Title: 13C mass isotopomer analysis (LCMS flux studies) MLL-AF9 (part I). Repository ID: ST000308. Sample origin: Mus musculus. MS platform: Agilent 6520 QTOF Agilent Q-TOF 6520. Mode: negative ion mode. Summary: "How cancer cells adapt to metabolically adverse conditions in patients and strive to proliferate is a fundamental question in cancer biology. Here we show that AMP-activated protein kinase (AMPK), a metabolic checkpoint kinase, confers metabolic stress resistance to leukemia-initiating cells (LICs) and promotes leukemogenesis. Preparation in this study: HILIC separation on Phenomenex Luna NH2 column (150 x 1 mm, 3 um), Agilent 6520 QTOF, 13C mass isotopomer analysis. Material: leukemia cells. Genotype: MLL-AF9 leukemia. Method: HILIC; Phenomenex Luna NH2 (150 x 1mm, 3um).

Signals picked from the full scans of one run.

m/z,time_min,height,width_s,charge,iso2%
166.017,6.94,7.5e3,18,-,-
180.065,7.01,2.9e4,42,-,-
819.552,7.02,1.0e4,111,-,-
842.583,7.07,1.1e4,79,-,-
242.079,7.09,2.2e4,68,-,-
292.071,7.14,1.7e4,71,1,-
855.554,7.14,6.3e3,41,1,27
881.569,7.19,2.3e4,40,1,-
316.115,7.19,1.1e4,40,-,-
381.109,7.31,3.3e4,36,1,-
286.977,7.31,6.7e3,33,1,20
907.584,7.32,8.0e3,38,1,-
249.020,7.34,2.9e4,22,-,-
271.003,7.36,2.9e4,32,-,-
521.033,7.36,7.5e3,23,1,-
749.079,7.36,6.5e3,16,1,30
736.549,7.37,2.8e4,44,-,-
499.050,7.37,2.2e4,17,-,-
631.138,7.37,6.5e3,24,1,-
124.007,7.39,7.7e5,28,1,5
181.965,7.51,6.6e3,49,-,-
911.563,7.57,6.9e3,56,-,-
909.552,7.61,1.1e4,51,1,-
820.551,7.67,8.0e3,104,1,-
885.550,7.69,1.3e5,51,1,19
809.518,7.69,1.7e4,52,-,-
836.538,7.76,4.6e4,51,1,-
888.562,7.79,7.8e3,55,1,-
835.534,7.81,9.6e4,51,-,-
810.521,7.81,8.2e3,53,-,-
806.508,7.82,8.0e3,30,1,-
863.556,7.87,1.4e4,57,-,-
861.550,7.91,7.2e4,113,-,-
579.501,7.91,7.4e3,87,-,-
862.553,7.96,3.7e4,120,-,-
803.564,7.97,6.7e3,71,-,-
573.484,7.99,1.1e5,76,-,-
575.483,7.99,4.3e4,77,-,-
647.464,7.99,1.7e4,52,1,-
673.481,8.01,8.7e3,52,1,36
804.565,8.01,7.6e3,169,-,-
753.542,8.02,8.8e3,62,-,-
828.572,8.02,6.2e3,70,-,-
578.498,8.04,1.4e4,81,-,-
802.567,8.06,1.3e4,106,-,-
572.481,8.07,2.9e5,76,-,-
574.480,8.07,1.2e5,78,-,-
775.549,8.07,2.8e4,55,1,21
752.538,8.07,1.9e4,65,-,-
754.535,8.07,9.2e3,64,1,-
782.503,8.09,1.3e4,42,1,-
676.458,8.09,6.5e3,59,-,-
223.018,8.11,1.5e4,30,1,-
221.011,8.12,1.2e4,32,1,-
300.038,8.14,2.2e5,12,1,6
118.050,8.14,2.8e4,31,-,-
983.568,8.14,1.1e4,25,1,83
959.568,8.14,8.9e3,23,1,75
933.552,8.14,7.9e3,25,1,89
216.067,8.16,1.6e4,16,1,-
218.075,8.16,9.2e3,16,-,-
996.012,8.19,2.1e4,4,1,-
805.985,8.19,8.2e3,5,-,-
115.020,8.29,6.3e3,23,-,-
189.047,8.31,7.0e4,22,-,-
191.054,8.31,2.0e4,22,1,-
187.041,8.32,5.9e4,22,-,-
188.049,8.32,2.4e4,23,-,-
190.054,8.32,1.1e4,23,-,-
186.044,8.34,1.5e4,23,-,-
186.112,8.39,9.1e3,28,-,-
732.481,8.67,1.4e4,71,1,-
758.497,8.72,1.9e4,84,1,-
739.513,8.74,6.4e3,165,-,-
784.513,8.76,6.9e3,95,1,-
109.040,8.77,8.4e3,34,1,-
145.061,8.79,1.0e6,36,1,1
127.050,8.81,9.1e4,36,-,-
524.298,8.81,6.4e4,16,1,6
746.513,8.81,7.6e3,165,-,-
764.526,8.84,7.3e3,165,-,-
205.017,8.84,7.1e3,42,-,-
203.019,8.87,1.9e4,42,-,-
738.509,8.89,1.4e4,164,-,-
218.102,8.94,1.8e4,54,-,-
778.553,9.06,1.5e4,152,1,52
996.012,9.11,4.1e4,4,1,-
805.987,9.11,1.9e4,4,-,-
119.035,9.11,8.3e3,8,-,-
496.266,9.21,7.4e3,17,1,8
128.034,9.37,1.6e5,55,-,-
519.109,9.39,1.5e4,169,-,-
521.107,9.41,7.4e3,167,-,-
129.038,9.42,1.1e4,58,-,-
838.398,9.44,1.7e4,70,1,14
131.045,9.49,1.7e5,26,1,-
178.050,9.51,6.4e3,44,-,-
113.035,9.52,3.2e4,26,-,-
114.019,9.52,2.2e4,26,-,-
648.467,9.86,6.9e3,63,-,-
